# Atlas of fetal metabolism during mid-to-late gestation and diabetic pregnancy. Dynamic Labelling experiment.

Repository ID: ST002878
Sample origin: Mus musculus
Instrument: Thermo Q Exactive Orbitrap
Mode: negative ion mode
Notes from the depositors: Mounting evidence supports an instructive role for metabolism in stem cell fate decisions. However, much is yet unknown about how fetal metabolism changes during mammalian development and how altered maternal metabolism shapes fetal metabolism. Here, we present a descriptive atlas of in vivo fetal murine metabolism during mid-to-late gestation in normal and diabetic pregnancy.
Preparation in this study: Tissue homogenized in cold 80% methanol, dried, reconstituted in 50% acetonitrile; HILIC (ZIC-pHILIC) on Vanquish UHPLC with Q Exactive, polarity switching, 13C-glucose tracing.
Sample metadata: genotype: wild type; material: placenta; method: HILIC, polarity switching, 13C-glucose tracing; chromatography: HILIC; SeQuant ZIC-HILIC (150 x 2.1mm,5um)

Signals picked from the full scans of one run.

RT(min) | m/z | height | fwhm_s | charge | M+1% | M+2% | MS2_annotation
7.70 | 242.9959 | 3.4e5 | 16 | - | - | - |
7.76 | 102.0546 | 5.7e6 | 9 | 1 | 11 | 2 |
7.81 | 146.0444 | 5.6e7 | 13 | 1 | 7 | 4 |
7.81 | 128.0339 | 1.3e7 | 13 | 1 | 6 | 3 |
7.81 | 166.0276 | 8.6e5 | 16 | - | - | - |
7.81 | 315.0798 | 8.1e5 | 13 | 1 | 18 | 10 |
7.81 | 261.0720 | 8.1e5 | 16 | 1 | 8 | - |
7.81 | 308.0978 | 5.4e5 | 13 | - | - | - |
7.81 | 218.0658 | 4.9e5 | 16 | - | - | - |
7.81 | 455.0938 | 4.8e5 | 16 | 1 | 12 | - |
7.81 | 168.0264 | 4.5e5 | 13 | - | - | - |
7.81 | 243.0613 | 3.0e5 | 13 | - | - | - |
7.81 | 145.0129 | 2.4e5 | 25 | - | - | - |
7.86 | 110.9838 | 2.8e6 | 13 | - | - | - |
7.86 | 78.9576 | 2.1e6 | 22 | - | - | - |
7.86 | 267.0713 | 7.9e5 | 16 | 1 | 12 | - |
7.86 | 188.9613 | 5.7e5 | 13 | - | - | - |
7.86 | 74.0233 | 4.6e5 | 26 | - | - | - |
7.86 | 104.0339 | 4.1e5 | 25 | - | - | - |
7.86 | 420.0333 | 3.5e5 | 13 | - | - | - |
7.86 | 516.1186 | 3.5e5 | 28 | 1 | 20 | - |
7.86 | 291.0828 | 2.8e5 | 16 | - | - | - |
7.86 | 266.9391 | 2.8e5 | 13 | - | - | - |
7.92 | 131.0811 | 8.3e5 | 13 | - | - | - |
7.92 | 209.0291 | 5.3e5 | 44 | - | - | - |
7.97 | 214.0474 | 6.2e6 | 26 | 1 | 5 | 1 |
7.97 | 191.0184 | 2.1e6 | 41 | 1 | 7 | - |
7.97 | 88.0389 | 1.8e6 | 10 | 1 | 6 | - |
7.97 | 87.0073 | 1.3e6 | 41 | 1 | 3 | - |
8.02 | 132.0287 | 3.0e7 | 25 | 1 | 6 | 2 |
8.02 | 174.0394 | 2.8e7 | 25 | 1 | 7 | 1 |
8.02 | 130.0496 | 2.8e6 | 25 | 1 | 5 | 1 |
8.02 | 115.0022 | 1.9e6 | 25 | 1 | 5 | - |
8.02 | 114.0182 | 1.5e6 | 25 | 1 | 4 | - |
8.02 | 301.0643 | 7.0e5 | 16 | 1 | 13 | 7 |
8.02 | 156.0288 | 5.8e5 | 25 | 1 | 5 | - |
8.02 | 183.0398 | 4.9e5 | 16 | 1 | 8 | - |
8.02 | 160.0601 | 4.1e5 | 25 | 1 | 7 | - |
8.02 | 111.0073 | 3.4e5 | 47 | 1 | 7 | - |
8.08 | 96.9682 | 2.6e6 | 19 | - | - | - |
8.08 | 247.0384 | 1.3e6 | 16 | 1 | 10 | 5 |
8.08 | 131.0812 | 1.0e6 | 13 | 1 | 6 | - |
8.08 | 174.0870 | 3.9e5 | 19 | 1 | 10 | - |
8.08 | 272.0533 | 3.2e5 | 22 | - | - | - |
8.08 | 343.0898 | 2.4e5 | 22 | 1 | 13 | - |
8.08 | 189.0391 | 2.3e5 | 25 | - | - | - |
8.13 | 273.0373 | 6.0e6 | 13 | 1 | 7 | 2 |
8.13 | 294.0504 | 2.4e5 | 16 | - | - | - |
8.18 | 182.0574 | 1.8e6 | 28 | 1 | 5 | - |
8.18 | 300.0480 | 8.0e5 | 28 | 1 | 10 | - |
8.18 | 134.0457 | 6.9e5 | 19 | 1 | 5 | - |
8.18 | 244.0581 | 5.4e5 | 28 | 1 | 5 | - |
8.18 | 122.9838 | 2.3e5 | 28 | - | - | - |
8.23 | 334.1245 | 1.2e6 | 25 | 1 | 14 | - |
8.23 | 287.0489 | 7.2e5 | 15 | - | - | - |
8.28 | 171.0051 | 3.1e6 | 22 | 1 | 4 | - |
8.28 | 112.0390 | 2.1e6 | 28 | 1 | 6 | 1 |
8.28 | 190.0167 | 5.7e5 | 28 | - | - | - |
8.28 | 154.0107 | 5.3e5 | 15 | 1 | 6 | - |
8.28 | 174.0152 | 2.3e5 | 22 | - | - | - |
8.39 | 487.0984 | 2.1e6 | 22 | 1 | 16 | 3 |
8.39 | 428.0250 | 2.0e6 | 22 | 1 | 13 | 3 |
8.39 | 274.1037 | 6.5e5 | 22 | 1 | 12 | - |
8.39 | 175.0235 | 2.6e5 | 28 | 1 | 7 | - |
8.44 | 323.0275 | 3.1e6 | 22 | 1 | 10 | 2 |
8.44 | 209.0114 | 4.1e5 | 16 | - | - | - |
8.44 | 429.0566 | 4.1e5 | 22 | 1 | 12 | - |
8.44 | 280.1029 | 2.6e5 | 19 | 1 | 11 | - |
8.49 | 147.0285 | 4.2e6 | 29 | 1 | 5 | 1 |
8.49 | 129.0179 | 2.1e6 | 22 | 1 | 5 | - |
8.49 | 117.0179 | 1.8e6 | 23 | 1 | 5 | - |
8.49 | 298.0228 | 8.1e5 | 19 | 1 | 9 | 4 |
8.49 | 558.0623 | 4.5e5 | 22 | 1 | 17 | - |
8.49 | 224.0223 | 3.5e5 | 13 | - | - | - |
8.49 | 258.0376 | 3.3e5 | 23 | - | - | - |
8.49 | 316.0333 | 2.3e5 | 19 | - | - | - |
8.55 | 210.0274 | 1.5e6 | 23 | 1 | 4 | 2 |
8.55 | 168.9893 | 6.1e5 | 26 | - | - | - |
8.55 | 232.0094 | 2.3e5 | 19 | - | - | - |
8.60 | 606.0722 | 3.5e7 | 23 | 1 | 21 | 6 |
8.60 | 302.5326 | 1.4e6 | 23 | 2 | 19 | - |
8.60 | 628.0540 | 8.8e5 | 16 | 1 | 21 | 5 |
8.60 | 612.0922 | 6.0e5 | 23 | 1 | 13 | 6 |
8.60 | 448.0027 | 2.6e5 | 19 | 1 | 11 | - |
8.65 | 426.0209 | 8.8e6 | 23 | 1 | 11 | - |
8.65 | 181.0163 | 3.0e5 | 23 | - | - | - |
8.71 | 202.0709 | 3.3e5 | 23 | - | - | - |
8.77 | 613.1377 | 3.8e6 | 23 | 1 | 24 | 6 |
8.77 | 307.1502 | 5.2e5 | 19 | 1 | 15 | - |
8.77 | 261.0066 | 3.4e5 | 16 | 1 | 9 | - |
8.77 | 243.0265 | 2.5e5 | 26 | - | - | - |
8.82 | 179.0548 | 7.9e6 | 20 | 1 | 6 | 1 |
8.82 | 78.9576 | 4.1e6 | 16 | - | - | - |
8.82 | 281.0300 | 1.6e6 | 17 | 1 | 10 | 28 |
8.82 | 303.0119 | 1.4e6 | 17 | 1 | 4 | - |
8.82 | 367.1038 | 1.1e6 | 13 | - | - | - |
8.82 | 347.0385 | 1.0e6 | 20 | 1 | 12 | 6 |
8.82 | 161.0441 | 1.0e6 | 20 | 1 | 6 | - |
8.82 | 217.9880 | 1.0e6 | 13 | - | - | - |
8.82 | 361.0059 | 6.3e5 | 13 | - | - | - |
8.82 | 193.0341 | 5.7e5 | 23 | 1 | 6 | - |
8.82 | 644.1787 | 5.6e5 | 17 | 1 | 24 | 7 |
8.82 | 194.9046 | 4.6e5 | 13 | - | - | - |
8.82 | 444.0304 | 4.1e5 | 13 | - | - | - |
8.82 | 340.9963 | 3.6e5 | 20 | - | - | - |
8.82 | 295.9654 | 3.5e5 | 13 | - | - | - |
8.82 | 170.9955 | 3.4e5 | 55 | - | - | - |
8.82 | 322.0433 | 3.4e5 | 46 | - | - | - |
8.82 | 320.0741 | 3.3e5 | 13 | - | - | - |
8.82 | 239.0333 | 3.2e5 | 13 | - | - | - |
8.82 | 366.1075 | 2.9e5 | 13 | - | - | - |
8.82 | 351.0984 | 2.9e5 | 20 | - | - | - |
8.82 | 233.0768 | 2.8e5 | 13 | - | - | - |
8.82 | 103.0022 | 2.4e5 | 23 | - | - | - |
8.87 | 140.0103 | 1.9e7 | 23 | 1 | 2 | 1 |
8.87 | 333.0582 | 6.3e6 | 16 | 1 | 10 | 2 |
8.87 | 229.0108 | 1.2e6 | 23 | 1 | 6 | 3 |
8.87 | 145.0128 | 4.3e5 | 23 | 1 | 7 | - |
8.87 | 105.0179 | 2.3e5 | 16 | - | - | - |
8.93 | 237.9877 | 1.7e6 | 16 | - | - | - |
8.93 | 174.9456 | 4.6e5 | 39 | - | - | - |
8.93 | 219.9770 | 4.0e5 | 23 | - | - | - |
8.93 | 297.9545 | 2.9e5 | 16 | - | - | - |
8.93 | 400.9882 | 2.9e5 | 16 | - | - | - |
8.93 | 622.0671 | 2.4e5 | 23 | 1 | 20 | - |
8.98 | 78.9576 | 5.1e6 | 29 | - | - | - |
8.98 | 274.1401 | 1.0e6 | 20 | 1 | 11 | - |
8.98 | 259.9698 | 5.7e5 | 20 | - | - | - |
8.98 | 601.1367 | 2.8e5 | 20 | 1 | 20 | - |
9.03 | 96.9682 | 9.1e6 | 13 | - | - | - |
9.03 | 357.9463 | 3.0e5 | 20 | - | - | - |
9.09 | 133.0128 | 3.4e7 | 26 | 1 | 7 | 3 |
9.09 | 115.0022 | 7.6e6 | 26 | - | - | - |
9.09 | 275.0209 | 5.4e5 | 19 | 1 | 14 | - |
9.09 | 238.9759 | 3.7e5 | 16 | - | - | - |
9.14 | 194.9453 | 2.8e6 | 16 | - | - | - |
9.14 | 176.9346 | 2.2e6 | 20 | - | - | - |
9.14 | 292.9226 | 7.2e5 | 16 | - | - | - |
9.14 | 216.9273 | 6.8e5 | 23 | - | - | - |
9.14 | 314.9044 | 5.6e5 | 19 | - | - | - |
9.14 | 254.9124 | 5.4e5 | 29 | - | - | - |
9.14 | 236.9016 | 5.2e5 | 26 | - | - | - |
9.14 | 356.9981 | 4.0e5 | 19 | 1 | 12 | 5 |
9.14 | 334.8786 | 3.6e5 | 16 | - | - | - |
9.14 | 122.9054 | 3.2e5 | 26 | - | - | - |
9.14 | 196.8936 | 3.1e5 | 13 | - | - | - |
9.14 | 198.9167 | 2.6e5 | 26 | - | - | - |
9.20 | 259.0216 | 3.0e6 | 26 | 1 | 8 | 3 |
9.20 | 168.9893 | 3.9e5 | 23 | - | - | - |
9.20 | 265.0418 | 2.4e5 | 26 | - | - | - |
9.25 | 445.0516 | 1.2e6 | 20 | 1 | 12 | 3 |
9.25 | 349.0206 | 1.0e6 | 13 | 1 | 11 | - |
9.25 | 629.1327 | 6.8e5 | 20 | 1 | 23 | 5 |
9.25 | 116.0056 | 5.0e5 | 26 | - | - | - |
9.25 | 71.0124 | 2.8e5 | 26 | - | - | - |
9.25 | 348.0244 | 2.5e5 | 13 | - | - | - |
9.25 | 133.0086 | 2.4e5 | 20 | - | - | - |
9.25 | 133.0073 | 2.4e5 | 23 | - | - | - |
9.31 | 289.0322 | 2.0e6 | 19 | 1 | 13 | 6 |
9.31 | 423.0210 | 1.1e6 | 23 | 1 | 13 | - |
9.31 | 560.1382 | 6.2e5 | 23 | 1 | 20 | - |
9.31 | 422.0246 | 2.6e5 | 26 | - | - | - |
9.42 | 307.1501 | 4.3e5 | 23 | 1 | 14 | - |
9.47 | 135.0284 | 1.5e7 | 32 | 1 | 4 | 1 |
9.47 | 207.0135 | 2.0e6 | 26 | 1 | 6 | 1 |
9.47 | 314.0179 | 1.5e6 | 26 | 1 | 9 | 4 |
9.52 | 505.9864 | 1.8e7 | 19 | 1 | 12 | 3 |
9.52 | 565.0456 | 1.7e7 | 22 | 1 | 19 | 7 | Uridine diphosphate glucose, C15H24N2O17P2 [M-H]-
9.52 | 426.0210 | 1.5e6 | 23 | 1 | 10 | 3 |
9.52 | 571.0657 | 1.4e6 | 22 | 1 | 12 | - |
9.52 | 482.1004 | 1.3e6 | 22 | 1 | 17 | 8 |
9.52 | 152.9848 | 1.3e6 | 22 | - | - | - |
9.52 | 665.2124 | 9.9e5 | 23 | 1 | 30 | 7 |
9.52 | 625.9453 | 4.7e5 | 23 | 1 | 13 | - |
9.52 | 404.0126 | 4.6e5 | 26 | 1 | 12 | - |
9.52 | 535.0352 | 3.9e5 | 23 | 1 | 16 | - |
9.52 | 282.0195 | 3.2e5 | 19 | 2 | 20 | - |
9.52 | 242.0330 | 3.1e5 | 22 | - | - | - |
9.58 | 124.0060 | 6.1e6 | 26 | 1 | 2 | 4 |
9.58 | 195.9909 | 4.6e6 | 26 | 1 | 4 | 4 |
9.58 | 152.0008 | 2.9e6 | 26 | 1 | 3 | 4 |
9.58 | 241.0108 | 1.1e6 | 26 | 1 | 8 | - |
9.58 | 568.0554 | 1.0e6 | 22 | 1 | 24 | 18 |
9.58 | 527.9689 | 8.6e5 | 22 | 1 | 12 | 4 |
9.58 | 587.0275 | 3.6e5 | 22 | 1 | 18 | 6 |
9.63 | 402.9935 | 2.7e6 | 19 | 1 | 10 | 3 |
9.63 | 296.0072 | 2.4e5 | 40 | 1 | 9 | - |
9.68 | 362.0496 | 1.4e6 | 20 | 1 | 10 | 3 |
9.74 | 254.9808 | 5.7e5 | 30 | 1 | 6 | 4 |
9.79 | 259.0216 | 5.0e6 | 20 | 1 | 9 | 3 |
9.79 | 425.0794 | 8.5e5 | 17 | 1 | 15 | 8 |
9.79 | 194.9047 | 6.7e5 | 24 | - | - | - |
9.79 | 116.9271 | 3.3e5 | 27 | - | - | - |
9.79 | 265.0418 | 3.2e5 | 20 | - | - | - |
9.79 | 356.9982 | 2.3e5 | 20 | 1 | 9 | - |
9.85 | 241.0585 | 4.7e5 | 24 | 1 | 7 | - |
9.85 | 262.9622 | 3.5e5 | 21 | - | - | - |
9.91 | 184.9844 | 3.6e6 | 27 | 1 | 4 | 1 |
9.91 | 187.9945 | 3.5e5 | 24 | - | - | - |
9.91 | 742.0662 | 2.3e5 | 17 | 1 | 26 | - |
9.97 | 275.0876 | 6.4e5 | 17 | 1 | 11 | - |
9.97 | 303.0825 | 5.7e5 | 17 | 1 | 12 | - |
9.97 | 226.9408 | 4.8e5 | 21 | - | - | - |
9.97 | 827.2656 | 2.5e5 | 21 | 1 | 31 | 11 |
10.03 | 146.0445 | 2.9e6 | 20 | 1 | 5 | 1 |
10.03 | 128.0340 | 7.9e5 | 20 | 1 | 5 | - |
10.03 | 102.0547 | 3.6e5 | 20 | - | - | - |
10.03 | 285.0721 | 3.1e5 | 17 | 1 | 13 | - |
10.03 | 402.0096 | 2.6e5 | 21 | 1 | 10 | - |
10.08 | 88.9866 | 9.6e5 | 10 | 1 | 3 | - |
10.08 | 190.0345 | 4.5e5 | 20 | 1 | 5 | - |
10.08 | 165.0391 | 2.7e5 | 34 | - | - | - |
10.14 | 166.0530 | 1.3e6 | 103 | - | - | - |
10.20 | 96.9587 | 9.8e5 | 13 | - | - | - |
10.20 | 210.9712 | 3.8e5 | 24 | - | - | - |
10.20 | 289.0670 | 2.6e5 | 17 | - | - | - |
10.20 | 271.0565 | 2.4e5 | 17 | 1 | 10 | - |
10.25 | 288.9489 | 8.4e5 | 24 | - | - | - |
10.31 | 118.9406 | 8.4e5 | 23 | - | - | - |
10.37 | 194.9263 | 2.4e6 | 20 | - | - | - |
10.37 | 216.9083 | 1.3e6 | 13 | - | - | - |
10.37 | 166.9737 | 1.1e6 | 17 | 1 | 4 | - |
10.37 | 588.0730 | 6.4e5 | 17 | 1 | 18 | 5 |
10.37 | 264.9417 | 6.0e5 | 17 | - | - | - |
10.37 | 176.9251 | 2.7e5 | 17 | - | - | - |
10.42 | 535.0825 | 5.9e5 | 20 | 2 | 36 | - |
10.42 | 258.9910 | 3.1e5 | 20 | 1 | 9 | - |
10.42 | 138.9692 | 2.6e5 | 23 | - | - | - |
10.42 | 244.9514 | 2.4e5 | 13 | - | - | - |
10.47 | 611.1426 | 2.2e7 | 16 | 1 | 25 | 10 |
10.47 | 96.9587 | 1.7e7 | 20 | 1 | 0 | 5 |
10.47 | 305.0679 | 4.0e6 | 16 | 2 | 26 | - |
10.47 | 709.1099 | 3.1e6 | 13 | 1 | 26 | 16 |
10.47 | 633.1245 | 1.3e6 | 23 | 1 | 24 | 11 |
10.47 | 174.9361 | 1.1e6 | 20 | - | - | - |
10.47 | 252.9139 | 1.1e6 | 16 | - | - | - |
10.47 | 731.0923 | 6.6e5 | 20 | 1 | 28 | 14 |
10.47 | 306.0660 | 3.1e5 | 16 | 2 | 24 | - |
10.47 | 272.0881 | 2.5e5 | 16 | - | - | - |
10.53 | 482.9596 | 3.6e6 | 19 | 1 | 11 | 4 |
10.53 | 402.9936 | 2.8e5 | 19 | - | - | - |
10.58 | 554.1212 | 4.0e5 | 13 | 1 | 23 | - |
10.58 | 655.1065 | 3.0e5 | 23 | 1 | 25 | 12 |
10.58 | 261.0721 | 2.4e5 | 16 | - | - | - |
10.64 | 112.0107 | 4.7e5 | 10 | - | - | - |
10.64 | 504.9418 | 3.6e5 | 17 | 1 | 10 | - |
10.69 | 94.9792 | 2.1e6 | 66 | - | - | - |
10.69 | 129.0179 | 1.5e6 | 23 | 1 | 9 | 3 |
10.69 | 442.0156 | 9.3e5 | 17 | 1 | 12 | 3 |
10.69 | 85.0281 | 4.8e5 | 23 | 1 | 9 | - |
10.69 | 336.0150 | 2.6e5 | 20 | 1 | 10 | - |
10.75 | 173.0078 | 1.5e6 | 23 | 1 | 10 | 6 |
10.75 | 213.0005 | 2.9e5 | 16 | 1 | 10 | - |
10.75 | 191.0275 | 2.3e5 | 23 | - | - | - |
10.80 | 191.0184 | 3.9e7 | 23 | 1 | 9 | 5 |
10.80 | 111.0073 | 7.4e6 | 23 | 1 | 11 | 4 |
10.80 | 294.9924 | 1.3e6 | 26 | 1 | 7 | 6 |
10.80 | 87.0073 | 7.1e5 | 23 | 1 | 6 | - |
10.80 | 372.9694 | 7.0e5 | 26 | 1 | 14 | 6 |
10.80 | 640.1380 | 3.5e5 | 20 | 1 | 28 | 8 |
10.80 | 293.9963 | 3.0e5 | 26 | - | - | - |
10.80 | 234.9825 | 2.4e5 | 20 | 1 | 8 | - |
10.91 | 604.0680 | 2.4e6 | 16 | 1 | 19 | 7 |
10.91 | 481.9756 | 7.4e5 | 16 | 1 | 11 | 3 |
10.91 | 626.0498 | 4.2e5 | 19 | 1 | 17 | 6 |
10.96 | 175.0235 | 3.0e5 | 17 | 1 | 5 | - |
11.02 | 338.9876 | 1.4e6 | 20 | 1 | 8 | 4 |
11.02 | 360.9697 | 3.3e5 | 23 | 1 | 9 | - |
11.19 | 304.0778 | 6.5e5 | 13 | 1 | 10 | - |
11.19 | 286.0674 | 3.5e5 | 13 | 1 | 11 | - |
11.24 | 159.1125 | 3.0e5 | 20 | 1 | 7 | - |
11.29 | 304.0601 | 3.1e5 | 17 | - | - | - |
11.29 | 740.1853 | 3.0e5 | 13 | 1 | 33 | 13 |
11.46 | 306.0757 | 2.7e5 | 17 | 1 | 10 | - |
11.46 | 464.0964 | 2.5e5 | 17 | 1 | 20 | - |
11.52 | 521.9816 | 1.1e6 | 17 | 1 | 12 | 4 |
11.52 | 543.9637 | 3.0e5 | 17 | 1 | 11 | - |
11.58 | 174.9457 | 2.5e5 | 57 | - | - | - |
11.63 | 579.0252 | 6.6e5 | 17 | 1 | 18 | 7 |
11.63 | 85.0281 | 2.4e5 | 17 | - | - | - |
11.69 | 166.0531 | 1.6e6 | 99 | - | - | - |
11.80 | 323.1450 | 9.0e5 | 16 | 1 | 12 | - |
11.85 | 485.1972 | 2.8e5 | 17 | 1 | 22 | - |
11.85 | 497.0638 | 2.6e5 | 16 | 1 | 17 | - |
11.91 | 145.0968 | 1.3e7 | 17 | 1 | 6 | - |
11.91 | 313.1849 | 1.3e6 | 23 | 1 | 13 | - |
11.91 | 319.0624 | 9.0e5 | 20 | 1 | 8 | 6 |
11.91 | 169.0969 | 4.7e5 | 76 | 1 | 8 | - |
11.91 | 185.0895 | 4.1e5 | 20 | 1 | 6 | - |
11.91 | 265.0563 | 3.0e5 | 20 | 1 | 8 | - |
11.96 | 170.9956 | 2.5e5 | 230 | - | - | - |
12.30 | 94.9792 | 2.4e6 | 183 | - | - | - |
12.30 | 172.9567 | 2.2e6 | 53 | - | - | - |
12.30 | 154.9460 | 1.6e6 | 53 | - | - | - |
12.30 | 232.9237 | 5.5e5 | 50 | - | - | - |
12.35 | 173.1031 | 5.9e6 | 20 | 1 | 6 | - |
12.35 | 131.0812 | 2.5e6 | 20 | 1 | 5 | - |
12.35 | 195.0851 | 9.9e5 | 20 | 1 | 6 | - |
12.35 | 369.1967 | 8.0e5 | 13 | 1 | 12 | - |
12.35 | 178.0585 | 6.8e5 | 20 | 1 | 6 | - |
12.35 | 235.0778 | 3.2e5 | 20 | 1 | 7 | - |
12.57 | 320.0612 | 1.1e7 | 13 | 1 | 13 | 3 |
12.57 | 302.0508 | 9.5e6 | 13 | 1 | 12 | 2 |
12.57 | 240.0505 | 3.1e6 | 13 | 1 | 10 | 1 |
12.57 | 342.0430 | 1.8e6 | 13 | 1 | 12 | 3 | C11H13NNaO10-
12.57 | 110.0233 | 6.2e5 | 13 | - | - | - |
12.57 | 364.0250 | 5.0e5 | 13 | 1 | 12 | - |
12.57 | 216.0502 | 3.1e5 | 13 | - | - | - |
12.57 | 128.0339 | 3.0e5 | 16 | - | - | - |
12.57 | 284.0403 | 3.0e5 | 13 | - | - | - |
12.68 | 272.8825 | 2.6e5 | 85 | - | - | - |
12.73 | 194.9047 | 1.6e6 | 85 | - | - | - |
12.73 | 116.9272 | 1.2e6 | 91 | - | - | - |
12.73 | 187.1188 | 8.7e5 | 20 | 1 | 7 | - |
12.73 | 195.9046 | 2.3e5 | 85 | - | - | - |
13.24 | 172.9567 | 2.2e6 | 121 | - | - | - |
13.24 | 154.9460 | 1.6e6 | 121 | - | - | - |
13.36 | 166.0531 | 1.9e6 | 202 | - | - | - |
13.76 | 328.9241 | 2.6e5 | 149 | - | - | - |
13.82 | 232.9237 | 5.2e5 | 114 | - | - | - |
15.40 | 824.7226 | 9.6e5 | 26 | 1 | 11 | 4 |
15.40 | 559.8122 | 3.9e5 | 26 | 1 | 9 | - |
15.40 | 579.8084 | 3.7e5 | 26 | 1 | 17 | - |
15.45 | 367.8807 | 9.1e5 | 30 | - | - | - |
15.45 | 718.7585 | 6.9e5 | 26 | 1 | 9 | - |
15.45 | 930.6867 | 6.6e5 | 26 | 1 | 12 | 6 |
15.45 | 632.7905 | 5.2e5 | 26 | 1 | 8 | - |
15.45 | 665.7764 | 5.1e5 | 23 | 1 | 12 | - |
15.45 | 685.7724 | 4.2e5 | 23 | 1 | 12 | - |
15.45 | 738.7546 | 3.3e5 | 23 | 1 | 11 | - |
15.45 | 771.7402 | 2.8e5 | 23 | 1 | 19 | - |
15.45 | 791.7367 | 2.7e5 | 23 | 1 | 12 | - |
15.45 | 844.7187 | 2.5e5 | 23 | 1 | 17 | - |
15.45 | 897.7008 | 2.3e5 | 23 | 1 | 15 | - |
15.45 | 877.7044 | 2.3e5 | 23 | 1 | 26 | - |
15.51 | 162.9587 | 2.0e7 | 17 | 1 | 1 | 1 |
15.51 | 228.9308 | 1.9e7 | 17 | 1 | 2 | 1 |
15.51 | 122.9661 | 1.5e7 | 17 | 1 | 1 | 1 |
15.51 | 188.9380 | 1.0e7 | 17 | 1 | 2 | 1 |
15.51 | 334.8951 | 6.5e6 | 17 | 1 | 4 | 2 |
15.51 | 140.9767 | 6.4e6 | 20 | 1 | 1 | 1 |
15.51 | 294.9026 | 5.8e6 | 17 | 1 | 3 | 2 |
15.51 | 400.8664 | 5.5e6 | 26 | 1 | 5 | 2 |
15.51 | 100.9842 | 5.2e6 | 23 | 1 | 1 | 1 |
15.51 | 206.9487 | 4.2e6 | 17 | 1 | 2 | 1 |
15.51 | 268.9235 | 2.5e6 | 17 | 1 | 2 | - |
15.51 | 277.9238 | 2.2e6 | 17 | 1 | 5 | - |
15.51 | 312.9133 | 2.1e6 | 17 | 1 | 4 | 2 |
15.51 | 171.9590 | 2.0e6 | 17 | 1 | 2 | - |
15.51 | 440.8589 | 1.8e6 | 26 | 1 | 6 | 3 |
15.51 | 184.9666 | 1.6e6 | 17 | 1 | 3 | - |
15.51 | 166.9559 | 1.5e6 | 17 | 1 | 3 | - |
15.51 | 237.9311 | 1.3e6 | 17 | 1 | 3 | - |
15.51 | 612.7942 | 1.2e6 | 26 | 1 | 8 | 3 |
15.51 | 96.9868 | 9.8e5 | 17 | - | - | - |
15.51 | 347.8845 | 9.4e5 | 30 | 1 | 4 | - |
15.51 | 506.8301 | 9.2e5 | 30 | 1 | 5 | 3 |
15.51 | 343.8951 | 9.0e5 | 17 | 1 | 5 | - |
15.51 | 145.9821 | 8.7e5 | 17 | - | - | - |
15.51 | 80.0103 | 7.2e5 | 20 | - | - | - |
15.51 | 546.8228 | 5.2e5 | 30 | 1 | 6 | 4 |
15.51 | 246.9414 | 2.5e5 | 17 | - | - | - |
15.51 | 202.9513 | 2.4e5 | 17 | - | - | - |
15.51 | 180.9593 | 2.4e5 | 17 | - | - | - |
15.51 | 272.9209 | 2.3e5 | 17 | - | - | - |
15.56 | 144.9740 | 4.9e5 | 37 | - | - | - |
15.56 | 286.9241 | 3.0e5 | 17 | - | - | - |
15.56 | 449.8592 | 2.6e5 | 26 | - | - | - |
15.62 | 212.9569 | 3.4e5 | 17 | - | - | - |
15.62 | 146.9849 | 3.2e5 | 17 | - | - | - |
15.73 | 204.9121 | 1.4e6 | 17 | - | - | - |
15.73 | 244.9049 | 8.4e5 | 14 | - | - | - |
15.73 | 416.8406 | 7.6e5 | 10 | - | - | - |
15.73 | 310.8767 | 6.8e5 | 14 | - | - | - |
15.73 | 350.8689 | 5.3e5 | 10 | - | - | - |
15.73 | 178.9327 | 3.1e5 | 14 | - | - | - |
15.73 | 456.8330 | 3.0e5 | 10 | - | - | - |
15.79 | 260.8789 | 6.0e5 | 14 | - | - | - |
15.79 | 342.8242 | 4.5e5 | 13 | - | - | - |
15.79 | 156.9506 | 4.3e5 | 28 | - | - | - |
15.79 | 326.8505 | 3.8e5 | 10 | - | - | - |
15.84 | 138.9401 | 1.4e6 | 28 | - | - | - |
15.84 | 182.9300 | 3.6e5 | 28 | - | - | - |
15.90 | 220.8861 | 3.6e6 | 24 | 1 | 2 | 13 |
15.90 | 276.8528 | 1.1e6 | 21 | 1 | 3 | 20 |
15.90 | 358.7982 | 8.3e5 | 28 | 1 | 3 | 29 |
15.90 | 496.7099 | 3.7e5 | 28 | - | - | - |
15.96 | 236.8602 | 2.0e7 | 14 | 1 | 2 | 21 |
15.96 | 116.9581 | 1.6e7 | 21 | 1 | 1 | 7 |
15.96 | 160.9481 | 5.4e6 | 24 | 1 | 2 | 7 |
15.96 | 154.9140 | 4.5e6 | 17 | 1 | 1 | 14 |
15.96 | 198.9040 | 4.4e6 | 17 | 1 | 2 | 15 |
15.96 | 139.9741 | 4.3e6 | 21 | - | - | - |
15.96 | 292.8268 | 3.9e6 | 14 | 1 | 3 | 28 |
15.96 | 95.9843 | 3.4e6 | 21 | - | - | - |
15.96 | 72.9683 | 3.1e6 | 21 | - | - | - |
15.96 | 374.7720 | 2.4e6 | 17 | 1 | 3 | 33 |
15.96 | 336.8164 | 1.3e6 | 14 | 1 | 3 | 27 |
15.96 | 430.7381 | 1.1e6 | 17 | 1 | 4 | 43 |
15.96 | 216.9147 | 9.3e5 | 21 | - | - | - |
